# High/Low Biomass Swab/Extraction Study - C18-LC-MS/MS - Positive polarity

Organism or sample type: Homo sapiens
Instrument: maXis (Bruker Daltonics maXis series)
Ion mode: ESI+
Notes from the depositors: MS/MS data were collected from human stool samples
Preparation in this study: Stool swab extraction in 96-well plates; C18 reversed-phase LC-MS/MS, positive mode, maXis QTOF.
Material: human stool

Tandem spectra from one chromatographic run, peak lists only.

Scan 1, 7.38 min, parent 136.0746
94.0702|70.3 111.0499|28.1 117.0928|42.2 136.0758|100.0.

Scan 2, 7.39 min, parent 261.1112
95.0837|7.9 101.0567|11.8 125.0770|6.2 141.0528|13.2 144.0700|12.2 145.8821|1.5 150.0417|7.3 166.0661|8.1 172.1286|7.5 184.0964|6.0 185.1148|11.1 186.1097|18.6 187.9851|4.9 202.1275|6.8 207.1129|7.1 211.1265|10.7 221.1545|5.3 225.1461|8.5 227.1583|7.3 229.9778|5.5 238.1199|10.7 242.8867|4.9 243.1191|6.6 244.1339|9.2 258.1438|7.1 261.1129|100.0.

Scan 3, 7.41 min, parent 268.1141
81.0706|42.2 82.0798|21.7 97.0832|20.6 100.0758|30.6 101.0602|43.9 112.1230|26.7 125.0948|20.0 143.1051|31.1 162.0249|32.2 172.0962|43.3 185.1348|38.9 186.1102|100.0 187.1135|27.8 191.0725|20.0 191.1000|25.0 194.1325|21.7 199.1564|28.3 203.1378|36.7 209.1293|22.8 211.0861|28.9 211.2045|21.7 221.1723|24.4 229.1072|25.0 229.2216|15.0 229.2457|30.6 249.1389|25.0 249.8267|17.8 268.1176|72.3.

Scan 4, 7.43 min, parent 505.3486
101.0588|8.2 113.0661|10.5 122.1108|11.8 163.1125|13.3 178.9854|9.7 227.1165|10.1 243.1223|12.0 297.2513|8.8 313.2458|8.8 317.6953|8.4 319.1522|13.1 359.2159|9.2 365.1830|8.6 420.3312|8.6 427.3098|8.6 437.1139|9.0 447.3446|9.7 453.3380|9.7 465.2918|8.8 465.3476|15.2 466.3277|9.6 467.3382|9.6 471.3455|8.6 496.7309|13.1 502.3833|16.9 503.3319|22.9 503.3719|13.7 505.3496|100.0.

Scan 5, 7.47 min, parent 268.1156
81.0671|50.0 83.0863|53.5 85.0991|56.1 98.0594|39.5 98.9830|69.3 102.0607|10.5 109.0996|50.0 152.0431|57.0 158.1012|43.0 161.1002|15.8 172.1011|58.8 174.1301|47.4 186.1161|100.0 195.0924|38.6 203.1494|25.4 205.9874|25.4 208.0843|30.7 209.0807|38.6 212.1449|40.3 215.1497|40.3 216.2330|36.0 221.1489|50.0 228.1245|45.6 229.2219|43.9 233.1305|44.7 257.1931|21.1 264.1587|40.3 268.1167|82.5.

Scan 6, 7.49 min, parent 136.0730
94.0630|28.5 108.0534|25.7 136.0763|100.0.

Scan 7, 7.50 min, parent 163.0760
91.0352|31.0 94.0668|28.0 101.0968|22.0 105.0374|60.7 123.0751|24.4 135.1376|35.1 136.1147|23.8 145.0790|37.5 163.0735|100.0.

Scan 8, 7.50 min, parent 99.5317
87.0021|100.0 87.0543|14.8 88.9999|95.1 97.0187|70.5.

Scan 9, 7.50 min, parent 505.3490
105.0693|13.0 106.0498|13.0 125.1305|13.0 133.1067|17.5 191.1854|16.9 193.0870|17.5 206.1643|15.1 218.1023|14.5 219.1370|13.9 225.1046|13.3 227.1856|14.2 230.1861|14.8 259.2666|15.4 261.1074|26.9 280.0899|13.6 283.2732|13.6 313.2109|18.4 319.1927|14.5 337.2038|15.4 345.1801|18.4 349.2999|15.1 352.1856|13.9 355.2180|16.3 376.3115|17.5 475.4076|23.0 487.3114|21.8 503.3340|29.6 505.3503|100.0.

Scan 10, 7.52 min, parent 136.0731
109.0737|22.8 117.9615|28.3 136.0755|100.0.

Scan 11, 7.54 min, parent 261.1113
154.0650|3.6 182.0897|11.0 186.1173|26.1 194.0746|11.3 211.1037|11.3 219.1400|11.3 239.1461|17.2 243.1226|8.5 243.2156|9.2 247.2100|11.0 261.1131|100.0.

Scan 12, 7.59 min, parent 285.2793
85.1018|55.5 95.0839|33.6 97.0997|39.4 99.1216|41.6 101.0590|29.9 103.0756|37.2 109.1005|35.8 113.1318|40.9 117.0886|42.3 118.0933|38.7 135.1212|32.1 148.0880|29.9 149.1326|28.5 151.0911|35.8 153.1288|35.8 171.1392|43.1 174.1328|43.1 177.0625|40.1 178.7836|46.7 183.1108|38.7 183.2130|27.7 201.1793|32.1 203.1638|37.2 219.1991|48.2 243.0638|32.1 243.2343|34.3 275.1444|32.8 285.2828|100.0.

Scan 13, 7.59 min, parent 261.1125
127.0775|60.8 127.1290|14.5 174.0961|75.3 184.0725|26.1 203.0391|100.0 207.0876|75.3 217.0350|42.0 219.1078|78.3 219.1461|59.4 242.1379|56.5 243.1754|69.6 247.2477|37.7 259.2444|62.3.

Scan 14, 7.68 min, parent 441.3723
109.1010|34.8 111.1150|23.4 133.1023|23.8 135.1169|23.4 147.1197|26.2 151.0789|28.7 165.1198|22.9 169.0906|23.4 185.0665|22.5 185.0935|22.5 199.0249|22.5 201.0214|29.9 203.1836|26.2 215.1820|25.4 217.1722|28.7 231.0650|29.5 235.1680|37.7 298.0303|24.2 339.2809|22.9 351.3059|26.6 379.3282|22.9 390.7252|22.9 405.3546|34.8 410.9203|25.4 423.3683|68.0 439.3315|42.2 439.3624|25.4 441.3674|100.0.

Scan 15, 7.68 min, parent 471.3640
85.0973|8.6 97.1089|9.2 132.0881|8.9 167.0774|8.7 171.1209|9.2 175.1102|8.4 193.0927|8.1 195.0648|8.1 213.1569|14.1 253.1377|10.2 261.1076|10.7 295.2122|7.9 297.1797|10.6 307.2601|13.8 310.9984|8.6 317.2494|8.7 329.0468|8.9 345.2322|8.6 395.4356|8.6 411.3194|13.1 428.3632|9.1 429.2978|8.7 432.3557|8.4 455.3410|8.2 455.4216|8.1 468.3431|8.1 469.3453|8.1 471.3654|100.0.

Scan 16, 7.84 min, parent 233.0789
87.0451|7.9 116.9444|6.6 140.9231|10.1 148.1120|6.6 150.0662|5.4 151.0958|9.8 155.1056|7.3 158.0813|8.5 161.1355|6.8 172.0980|34.7 173.0973|16.3 173.1240|5.4 174.0932|5.9 176.0768|6.0 190.1093|4.4 205.1777|7.4 213.0783|7.9 216.0985|6.5 224.0677|5.4 229.8122|5.4 233.0774|100.0.

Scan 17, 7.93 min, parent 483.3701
96.0887|12.0 97.1029|9.9 98.1069|13.9 113.0597|11.4 125.0962|13.3 126.0997|11.0 135.0843|10.1 143.1017|10.8 154.9966|10.6 167.0849|10.5 171.1040|19.6 172.0945|11.6 179.1104|11.6 181.1384|10.5 193.0840|9.7 227.1305|12.7 243.1254|10.6 254.1537|13.3 259.1671|9.9 325.1412|11.4 349.0916|10.5 410.3273|9.9 411.2098|11.8 425.2941|12.2 464.2588|12.0 465.3646|10.1 481.3499|46.8 483.3716|100.0.

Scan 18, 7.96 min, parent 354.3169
75.0242|31.7 95.0175|37.1 97.0989|21.9 99.0620|23.7 111.0603|41.1 112.0767|24.5 114.0809|23.2 117.0744|26.3 128.0968|22.3 129.0707|42.0 131.0870|49.1 135.1143|22.8 139.1138|27.7 147.0826|22.3 209.1867|23.2 238.2273|26.3 254.2106|32.2 281.2286|21.9 297.1928|27.2 313.2905|56.7 314.2895|42.4 319.3557|31.7 324.2025|33.5 331.3028|100.0 332.3087|82.6 337.2727|23.2 338.3484|21.9 354.3162|75.0.

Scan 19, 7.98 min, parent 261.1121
86.0628|12.1 101.0588|12.7 123.1148|8.0 163.0643|14.5 172.0948|6.2 175.1231|12.1 187.1139|7.8 191.1853|13.4 198.8032|7.8 201.0972|9.8 219.1134|5.9 233.1972|8.0 233.9021|15.2 234.1272|3.6 261.1115|100.0.

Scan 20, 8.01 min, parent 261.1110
175.0890|67.8 186.1119|69.4 188.1163|74.2 197.0914|51.6 199.1539|11.3 200.1287|100.0 203.0787|9.7 206.7643|37.1 208.9083|8.1 227.8634|88.7 240.2635|67.8.

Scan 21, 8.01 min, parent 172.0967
85.0734|24.4 87.0432|74.8 110.9788|43.7 114.0918|31.1 143.0578|30.2 155.9785|32.8 172.0939|100.0.

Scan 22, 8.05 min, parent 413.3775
83.0899|34.9 91.0523|36.7 99.0958|42.8 105.0734|41.0 107.0883|33.7 120.8859|41.0 121.1022|33.7 123.0839|63.2 148.1193|59.0 159.1164|33.1 160.1217|48.8 173.1360|32.5 175.1573|34.3 185.1253|34.9 199.1502|73.5 208.2133|35.5 229.1978|34.3 243.1721|33.7 254.1412|33.1 256.1865|38.0 285.2106|51.8 329.3170|34.3 343.2031|33.1 377.3265|48.2 378.3376|47.6 395.3716|100.0 396.3709|63.2 411.3660|68.7.

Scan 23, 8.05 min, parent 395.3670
107.0848|48.0 109.1009|49.6 119.0913|60.6 147.1200|81.1 149.1297|69.3 154.9794|44.9 157.0999|100.0 159.1128|64.6 161.0094|52.7 163.1499|52.7 164.1528|50.4 165.1679|56.7 171.1156|60.6 173.1345|46.4 174.9495|46.4 195.0757|69.3 199.1763|47.2 228.2116|52.0 229.1888|48.8 241.1919|46.4 255.2168|90.5 269.2171|44.9 282.7147|49.6 317.1040|58.3 349.4114|48.8 377.3245|45.7 378.2269|54.3 393.3150|53.5.

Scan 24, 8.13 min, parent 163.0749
124.0717|100.0 130.1549|14.7.

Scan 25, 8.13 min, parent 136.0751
79.0532|39.0 118.0628|32.2 136.0759|100.0.

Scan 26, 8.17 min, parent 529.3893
95.0471|60.1 111.0794|38.6 122.1528|39.2 134.0835|36.7 137.1024|41.8 145.1007|36.1 148.1206|39.2 151.1082|64.6 165.1326|41.1 169.0983|36.1 175.1509|34.2 188.1533|45.6 203.1825|68.4 249.1207|40.5 249.1960|34.2 337.2735|35.4 361.2883|35.4 369.3596|40.5 401.3047|34.2 456.7974|42.4 461.3384|34.2 486.3731|75.3 488.3781|72.2 497.3878|36.1 511.3677|39.9 526.4214|37.4 527.3734|53.2 529.3967|100.0.

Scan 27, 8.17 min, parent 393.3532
83.0990|27.3 95.0849|33.7 96.0908|30.0 105.0694|36.4 123.1171|31.0 125.1358|50.8 133.1069|27.8 140.1408|27.8 145.1014|31.0 151.1449|27.3 157.0993|32.1 159.1330|28.3 174.1328|30.0 177.0043|29.4 177.1657|28.3 178.9724|28.3 209.0866|30.5 227.1828|53.5 239.2447|36.9 247.0914|27.3 273.2612|34.8 282.2404|32.1 295.2486|46.5 310.2696|27.8 338.2527|34.2 350.3463|30.5 361.7835|27.8 393.3529|100.0.

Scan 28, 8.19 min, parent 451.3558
83.0881|36.0 107.0853|43.2 117.0691|36.0 143.0981|43.2 148.1265|51.8 157.0978|34.5 161.1300|38.8 163.1735|36.7 167.1115|45.3 173.1318|41.7 185.1393|47.5 189.1583|43.2 195.1077|40.3 196.1295|41.7 203.1806|36.7 212.1448|35.2 218.2021|40.3 229.1646|38.8 232.1328|35.2 245.1977|39.6 261.1394|36.7 313.1194|38.1 336.3280|38.8 337.0997|100.0 340.2811|36.7 365.1223|36.0 393.3622|44.6 407.1963|51.8.

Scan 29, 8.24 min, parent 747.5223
85.0935|8.8 115.0749|10.8 137.1371|9.3 144.0725|9.6 145.0861|9.6 154.9991|8.6 165.0813|9.6 166.1303|11.6 169.1214|10.8 184.8878|9.4 195.1617|9.6 273.1688|9.1 307.1984|9.1 312.3020|8.6 401.2284|10.9 431.3140|8.6 433.3110|9.8 445.1743|8.6 462.3332|9.3 505.3289|8.9 611.2846|10.3 619.0759|11.3 683.9625|12.9 725.1796|10.4 744.5060|8.8 745.5247|12.4 745.5681|11.1 747.5176|100.0.

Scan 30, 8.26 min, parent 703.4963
95.0897|13.2 117.0913|13.0 233.1700|11.1 262.1880|13.0 302.0767|11.3 311.2927|11.1 339.2148|12.8 347.2518|11.5 362.2447|10.9 365.1353|27.6 367.2187|10.9 387.2663|14.4 446.8152|11.3 503.8017|11.5 515.2772|15.6 545.3687|10.9 548.4188|12.1 646.4210|14.2 682.6219|11.3 697.4614|13.4 699.4661|16.7 699.5465|16.3 699.9750|26.5 700.4080|11.3 700.4656|11.9 700.9776|19.1 701.5041|18.7 703.4948|100.0.

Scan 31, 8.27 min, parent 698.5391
115.0771|21.2 117.0930|35.4 133.0838|20.9 168.0398|22.6 177.1232|26.6 190.1203|18.9 233.1741|24.2 233.2216|18.5 244.1671|22.6 246.1794|21.9 265.2034|18.5 271.2140|20.2 273.1867|21.5 279.2487|19.9 311.2977|100.0 312.2995|36.0 337.1010|24.2 358.1694|18.5 363.2216|20.9 379.2832|18.9 603.4648|22.9 635.4382|20.2 659.4671|19.2 666.4729|20.2 688.9719|19.9 695.4458|24.9 696.5194|20.2 696.9846|44.4.

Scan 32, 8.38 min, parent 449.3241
111.1191|7.2 113.1381|10.3 117.0542|7.8 133.0839|7.6 145.1293|8.7 203.1439|8.1 207.1085|7.5 223.1540|9.6 230.2044|7.6 237.2192|7.3 239.0294|9.6 243.1815|7.3 259.1675|6.9 273.2578|8.2 278.2033|7.8 282.1168|7.9 314.2958|7.3 337.1051|9.9 338.1356|6.7 370.3535|8.2 379.2447|7.9 411.3677|8.7 429.3595|11.8 431.3516|8.7 433.3318|7.8 434.3637|8.8 447.3148|12.0 449.3237|100.0.

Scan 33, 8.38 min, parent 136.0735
107.0678|20.7 109.0747|16.6 117.9615|20.7 136.0751|100.0.

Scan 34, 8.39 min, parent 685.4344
80.1158|30.0 99.1156|25.7 115.0750|23.0 115.1070|23.9 130.0871|25.7 154.0626|23.0 175.1496|29.1 215.1411|40.9 243.1598|46.1 244.1653|24.4 249.1833|23.9 261.1095|36.1 273.1967|22.6 276.0652|27.4 285.7248|24.8 289.2055|22.6 301.1929|24.8 359.2089|22.6 413.3742|33.5 423.1981|26.1 483.3722|41.7 551.2909|23.5 666.4756|24.8 682.4542|27.0 683.2925|23.9 683.4502|42.2 683.4977|27.0 685.4346|100.0.

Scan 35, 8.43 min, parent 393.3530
83.0882|83.1 97.0991|100.0 99.0443|81.6 101.0689|70.8 111.1191|73.9 123.1237|76.9 133.0838|81.6 133.1022|100.0 136.0475|76.9 157.1004|69.3 195.1225|81.6 197.0858|90.8 197.1333|81.6 199.1510|78.4 201.1791|75.4 237.1610|73.9 279.2255|72.3 295.3214|72.3 309.2615|89.2 333.2905|78.4 347.3112|76.9 348.3011|87.7 353.2984|73.9 375.3326|86.2 377.3487|69.3 379.3297|67.7 391.2320|69.3 393.3512|80.0.

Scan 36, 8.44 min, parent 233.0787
87.0441|12.7 87.1099|5.3 101.0607|8.7 137.0835|5.4 149.1007|9.9 158.0860|11.0 172.0998|22.1 173.1036|8.1 173.1343|1.3 175.0808|6.4 176.1162|7.1 187.0947|5.1 190.1173|4.4 191.1412|6.9 215.1349|5.4 233.0796|100.0.

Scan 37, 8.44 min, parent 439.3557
96.0867|10.8 121.1044|14.3 127.0817|15.3 147.1166|25.9 149.0934|11.2 163.1219|11.7 172.1051|16.6 173.1329|14.5 177.1676|14.5 189.1290|12.1 189.1645|14.5 195.1199|16.0 203.1812|15.8 214.1358|13.8 219.1721|19.9 227.1523|14.5 233.1496|38.5 254.2424|11.0 273.2475|11.9 278.1995|11.9 287.2273|11.9 379.2014|11.4 381.3454|11.0 396.3961|11.0 420.3962|11.7 432.3217|13.8 437.4487|13.2 439.3521|100.0.

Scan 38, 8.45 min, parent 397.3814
97.0617|29.1 107.0861|39.4 135.1182|58.2 137.1301|69.1 159.1176|34.5 161.1580|45.5 175.1492|65.5 179.1822|37.0 185.1337|35.2 187.1491|28.5 209.1551|41.2 222.2291|32.1 231.2096|30.9 236.9892|30.9 248.1389|33.3 257.2260|32.7 263.1511|34.5 282.1229|33.3 294.2798|29.1 315.2017|32.1 326.1492|43.6 337.1230|32.7 337.2180|32.7 337.3275|37.0 352.3643|32.1 395.2450|43.0 395.3748|35.2 397.3834|100.0.

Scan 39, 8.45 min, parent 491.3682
82.9449|15.2 97.1009|17.1 113.0555|12.3 113.1337|13.1 137.0975|14.4 152.0871|14.7 163.1302|15.0 181.0934|14.2 209.1120|12.3 215.0824|13.9 234.0083|13.4 235.1316|38.1 236.1314|24.7 237.1331|12.6 261.1078|24.7 265.1351|12.6 267.2630|22.0 297.2374|13.4 302.2664|15.0 321.2451|15.2 337.1121|12.1 365.1372|16.0 473.3761|12.9 477.4032|13.1 488.2593|14.2 488.3489|17.8 488.8296|13.9 491.3693|100.0.

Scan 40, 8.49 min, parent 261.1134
125.0749|63.7 157.0878|100.0 167.0695|65.2 172.0948|63.7 177.0702|76.8 184.1100|88.4 187.1112|71.0 218.0053|62.3 220.0621|55.0 220.1712|69.6 220.2715|56.5 225.1493|56.5 243.1162|60.9.

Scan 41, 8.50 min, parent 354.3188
75.0243|34.4 87.0413|43.5 100.0600|48.9 101.0988|33.6 104.0183|44.3 111.0604|34.4 113.0788|35.1 131.0890|38.9 135.1190|42.7 147.0999|39.7 171.1285|45.0 171.1467|42.7 196.1712|35.9 201.9694|35.1 241.2258|45.8 254.8738|41.2 274.0897|48.9 312.3880|44.3 313.2873|58.0 331.3018|100.0 332.3219|33.6 333.3412|42.0 335.1950|37.4 338.3368|41.2 349.3109|38.2 352.2239|37.4 352.3447|47.3 354.3190|93.1.

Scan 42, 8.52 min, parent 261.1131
91.0542|57.6 109.0767|75.8 123.0949|28.8 124.1029|72.7 135.1144|80.3 143.9485|7.6 179.1372|48.5 187.1085|59.1 200.1258|96.9 207.1389|47.0 209.1209|84.9 216.1599|100.0 218.0993|69.7 220.1005|63.6 220.1447|69.7 229.1647|68.2 233.1517|66.7 255.0993|45.5 258.8729|30.3 259.1156|63.6 259.2377|60.6 259.2889|72.7.

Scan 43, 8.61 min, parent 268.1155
83.0082|21.9 85.0997|19.4 87.0467|10.3 97.0969|11.2 101.0615|23.1 109.1057|18.8 111.1147|14.1 113.1020|8.8 155.0460|11.9 156.2018|22.5 158.0935|13.7 172.0984|26.6 173.1015|12.8 181.1142|18.1 182.0975|14.1 186.1126|53.8 187.1165|17.2 195.0810|10.9 199.1816|17.8 209.1205|15.9 221.1752|16.2 227.2842|10.3 230.1436|13.7 233.0725|10.0 239.1796|13.1 251.0978|11.9 253.7702|11.6 268.1154|100.0.

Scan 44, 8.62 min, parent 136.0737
100.1096|30.6 136.0726|100.0.

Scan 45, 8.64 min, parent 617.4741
110.0548|10.7 127.0526|10.4 129.0640|10.6 139.0013|9.7 154.0969|9.9 157.0777|8.7 171.1128|10.1 179.1104|10.2 195.8037|12.4 259.1767|9.0 261.1810|8.7 273.1049|14.3 293.2099|8.9 305.1770|9.7 321.1597|8.7 328.1992|8.5 335.2229|18.6 336.2209|11.2 393.2515|10.6 395.9767|9.4 426.3321|8.9 463.3766|9.4 575.2688|9.2 614.4097|15.8 614.4718|9.4 614.8973|9.2 615.4373|19.3 617.4725|100.0.

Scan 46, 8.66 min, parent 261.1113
105.0734|88.2 138.0584|100.0 155.1131|72.1 157.9238|45.6 160.2005|45.6 172.0922|82.3 172.9697|45.6 176.1164|69.1 184.0984|76.5 186.1064|60.3 196.8541|32.4 203.1154|82.3 204.0175|72.1 213.8946|53.0 214.0953|57.4 216.1102|45.6 217.2487|70.6 217.9467|25.0 241.9335|54.4 242.2645|61.8 243.1163|72.1 244.0782|25.0.

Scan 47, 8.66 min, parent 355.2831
111.1128|10.0 135.1168|14.3 137.1349|8.2 139.1445|8.9 155.1428|11.5 158.8596|9.1 159.0576|12.8 181.1331|6.5 191.1057|8.7 199.2211|4.8 227.2095|8.7 233.0758|10.2 240.1340|11.7 241.1950|6.7 259.2441|13.4 272.1676|8.0 286.1717|14.1 295.1163|8.2 296.2240|8.4 309.1705|6.3 318.2521|10.8 320.2556|9.3 331.3042|7.4 338.3072|8.0 338.3357|6.7 353.2249|12.1 353.3632|10.0 355.2826|100.0.

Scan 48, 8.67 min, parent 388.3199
107.9707|44.0 133.0861|37.6 149.0208|44.9 151.1545|40.4 154.1020|26.6 202.1447|53.2 217.0816|46.8 219.1252|28.4 221.1075|33.9 256.1197|59.6 260.1733|39.5 261.1074|41.3 279.1722|30.3 316.1629|33.0 330.2846|12.8 340.3471|41.3 342.3159|42.2 342.7722|45.9 345.3057|6.4 346.3447|35.8 353.2572|41.3 354.2632|43.1 370.3036|34.9 385.7848|14.7 386.3044|16.5 388.3180|100.0.

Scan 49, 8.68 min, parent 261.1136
82.0043|73.3 125.0727|83.3 153.0893|98.3 161.8329|8.3 162.1036|91.7 203.0843|53.3 218.8664|61.7 219.1135|100.0 222.1820|66.7 243.1845|41.7 245.1386|63.3 257.7865|50.0.

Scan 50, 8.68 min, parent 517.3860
90.9782|14.2 95.0839|10.4 191.1085|11.3 229.1045|11.3 230.2797|10.8 233.1305|11.3 234.1200|14.0 260.1349|12.4 260.2054|11.5 261.1440|54.3 262.1537|11.9 280.2364|11.5 302.9170|10.4 347.1740|11.3 361.2011|10.1 361.2955|11.5 365.1225|10.4 387.3602|12.2 423.2920|10.6 449.3615|11.3 480.4191|10.6 495.8765|11.5 497.4095|11.0 497.6756|14.0 514.4238|24.8 515.2366|11.0 515.3692|16.4 517.3876|100.0.

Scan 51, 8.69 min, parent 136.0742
88.0832|2.6 136.0727|100.0.
